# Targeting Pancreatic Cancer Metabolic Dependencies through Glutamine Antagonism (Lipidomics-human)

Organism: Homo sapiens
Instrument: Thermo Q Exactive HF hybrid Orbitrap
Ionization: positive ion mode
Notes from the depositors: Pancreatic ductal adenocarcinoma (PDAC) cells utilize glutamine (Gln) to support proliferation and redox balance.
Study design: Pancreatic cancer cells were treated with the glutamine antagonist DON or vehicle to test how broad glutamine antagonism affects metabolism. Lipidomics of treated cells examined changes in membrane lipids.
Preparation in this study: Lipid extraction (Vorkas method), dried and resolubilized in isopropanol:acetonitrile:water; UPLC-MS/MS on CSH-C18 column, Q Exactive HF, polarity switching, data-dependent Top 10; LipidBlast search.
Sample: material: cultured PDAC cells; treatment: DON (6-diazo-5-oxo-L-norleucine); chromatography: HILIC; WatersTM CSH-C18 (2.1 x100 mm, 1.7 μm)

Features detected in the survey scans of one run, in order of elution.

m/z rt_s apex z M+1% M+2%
90.0401 697 5.7e4 - - -
245.0588 697 5.3e4 - - -
295.1133 697 5.2e4 - - -
72.0451 697 5.0e4 - - -
75.0319 697 4.9e4 - - -
290.0800 697 4.9e4 - - -
254.9959 697 4.7e4 - - -
76.0214 697 3.9e4 - - -
77.7617 697 3.7e4 - - -
233.0380 697 3.3e4 - - -
77.7109 697 3.3e4 - - -
125.2316 697 2.9e4 - - -
77.7683 699 1.9e5 - - -
121.4953 699 1.5e5 - - -
77.7793 699 1.2e5 - - -
77.7349 699 8.9e4 - - -
306.0749 699 7.2e4 - - -
79.0424 699 7.0e4 - - -
252.9970 699 6.6e4 - - -
77.7218 699 6.4e4 - - -
345.0774 699 6.3e4 - - -
486.1610 699 6.0e4 - - -
99.0557 699 6.0e4 - - -
102.0744 699 5.6e4 - - -
485.8050 699 5.4e4 - - -
177.0327 699 5.1e4 - - -
513.1258 699 3.7e4 - - -
77.7907 699 3.6e4 - - -
194.0484 699 3.4e4 - - -
77.7503 699 3.2e4 - - -
77.8010 699 3.2e4 - - -
121.4999 699 3.1e4 - - -
106.0867 699 2.8e4 - - -
184.6674 700 1.3e5 - - -
182.0238 700 7.1e4 - - -
121.5264 700 5.1e4 - - -
202.1802 700 4.5e4 - - -
121.4985 700 3.4e4 - - -
121.4049 700 3.2e4 - - -
215.9902 700 2.8e4 - - -
